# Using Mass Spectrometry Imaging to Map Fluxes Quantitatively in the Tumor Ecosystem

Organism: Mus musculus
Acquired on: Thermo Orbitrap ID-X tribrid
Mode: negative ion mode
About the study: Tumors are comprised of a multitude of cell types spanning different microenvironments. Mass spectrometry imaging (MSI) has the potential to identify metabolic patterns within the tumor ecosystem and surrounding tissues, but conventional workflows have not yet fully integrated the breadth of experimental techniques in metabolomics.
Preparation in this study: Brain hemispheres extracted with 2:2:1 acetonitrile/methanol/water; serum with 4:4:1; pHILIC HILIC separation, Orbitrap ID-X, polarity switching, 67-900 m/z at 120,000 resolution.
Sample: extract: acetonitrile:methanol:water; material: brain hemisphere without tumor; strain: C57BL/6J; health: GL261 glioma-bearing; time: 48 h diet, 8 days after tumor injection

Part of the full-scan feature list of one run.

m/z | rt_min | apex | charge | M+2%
91.040 | 14.23 | 4.9e3 | - | -
216.922 | 14.23 | 4.1e3 | - | -
96.970 | 14.23 | 2.8e3 | - | -
125.900 | 14.23 | 2.5e3 | - | -
100.040 | 14.23 | 2.0e3 | - | -
77.970 | 14.23 | 1.8e3 | - | -
191.020 | 14.26 | 1.1e4 | - | -
194.906 | 14.26 | 9.9e3 | - | -
144.975 | 14.26 | 6.5e3 | - | -
157.123 | 14.26 | 5.9e3 | - | -
157.949 | 14.26 | 3.9e3 | - | -
117.019 | 14.26 | 2.7e3 | - | -
179.056 | 14.26 | 2.4e3 | - | -
120.972 | 14.26 | 2.3e3 | - | -
118.009 | 14.26 | 2.0e3 | - | -
87.045 | 14.26 | 1.9e3 | - | -
96.009 | 14.26 | 1.6e3 | - | -
125.024 | 14.26 | 1.5e3 | - | -
99.926 | 14.26 | 1.4e3 | - | -
461.866 | 14.26 | 1.4e3 | - | -
88.040 | 14.29 | 6.8e3 | - | -
74.025 | 14.29 | 2.4e3 | - | -
162.982 | 14.29 | 2.2e3 | - | -
82.030 | 14.29 | 1.9e3 | - | -
95.980 | 14.33 | 8.2e3 | - | -
176.961 | 14.33 | 6.6e3 | - | -
148.040 | 14.33 | 3.2e3 | - | -
549.851 | 14.36 | 3.3e3 | - | -
136.040 | 14.36 | 1.6e3 | - | -
318.881 | 14.36 | 1.3e3 | - | -
117.929 | 14.39 | 9.3e3 | - | -
195.906 | 14.39 | 6.1e3 | - | -
134.047 | 14.39 | 5.3e3 | - | -
172.958 | 14.39 | 3.9e3 | - | -
245.879 | 14.39 | 3.9e3 | - | -
154.947 | 14.39 | 3.6e3 | - | -
130.087 | 14.39 | 3.4e3 | - | -
114.935 | 14.39 | 3.4e3 | - | -
80.965 | 14.39 | 3.1e3 | - | -
115.040 | 14.39 | 1.9e3 | - | -
85.029 | 14.43 | 4.3e3 | - | -
97.041 | 14.43 | 3.0e3 | - | -
94.001 | 14.43 | 2.0e3 | - | -
143.035 | 14.43 | 1.7e3 | - | -
452.856 | 14.43 | 1.4e3 | - | -
176.961 | 14.46 | 6.7e3 | - | -
154.960 | 14.46 | 2.9e3 | - | -
74.025 | 14.46 | 2.6e3 | - | -
87.009 | 14.49 | 6.3e3 | - | -
105.936 | 14.49 | 5.0e3 | - | -
75.009 | 14.49 | 2.9e3 | - | -
550.844 | 14.49 | 2.8e3 | - | -
120.972 | 14.49 | 2.2e3 | - | -
374.879 | 14.53 | 1.3e4 | - | -
94.991 | 14.53 | 4.9e3 | - | -
350.914 | 14.53 | 4.7e3 | - | -
724.830 | 14.53 | 1.8e3 | - | -
216.922 | 14.56 | 2.9e3 | - | -
162.982 | 14.56 | 2.2e3 | - | -
155.002 | 14.56 | 1.7e3 | - | -
157.123 | 14.59 | 5.3e3 | - | -
92.025 | 14.59 | 4.3e3 | - | -
97.041 | 14.59 | 2.5e3 | - | -
169.098 | 14.59 | 1.5e3 | - | -
112.052 | 14.63 | 1.1e4 | - | -
133.014 | 14.63 | 7.1e3 | - | -
83.025 | 14.63 | 6.7e3 | - | -
134.047 | 14.63 | 5.0e3 | - | -
93.009 | 14.63 | 2.0e3 | - | -
100.040 | 14.63 | 2.0e3 | - | -
108.045 | 14.63 | 1.4e3 | - | -
98.025 | 14.66 | 5.1e3 | - | -
121.029 | 14.66 | 3.7e3 | - | -
124.040 | 14.66 | 3.3e3 | - | -
118.009 | 14.66 | 2.2e3 | - | -
101.061 | 14.66 | 2.2e3 | - | -
87.045 | 14.66 | 1.9e3 | - | -
179.056 | 14.66 | 1.7e3 | - | -
172.970 | 14.66 | 1.7e3 | - | -
102.020 | 14.66 | 1.6e3 | - | -
194.906 | 14.69 | 7.7e3 | - | -
102.056 | 14.69 | 2.8e3 | - | -
80.965 | 14.69 | 2.8e3 | - | -
129.056 | 14.69 | 2.2e3 | - | -
94.001 | 14.69 | 2.1e3 | - | -
117.056 | 14.69 | 1.4e3 | - | -
659.815 | 14.69 | 1.3e3 | - | -
93.019 | 14.73 | 6.7e3 | - | -
75.009 | 14.73 | 2.7e3 | - | -
160.949 | 14.73 | 2.6e3 | - | -
120.972 | 14.73 | 2.6e3 | - | -
96.009 | 14.73 | 2.0e3 | - | -
74.991 | 14.73 | 2.0e3 | - | -
110.025 | 14.73 | 1.8e3 | - | -
191.020 | 14.76 | 1.2e4 | - | -
173.494 | 14.76 | 5.2e3 | - | -
85.030 | 14.76 | 4.6e3 | - | -
117.019 | 14.76 | 2.2e3 | - | -
116.072 | 14.76 | 2.0e3 | - | -
82.030 | 14.76 | 1.8e3 | - | -
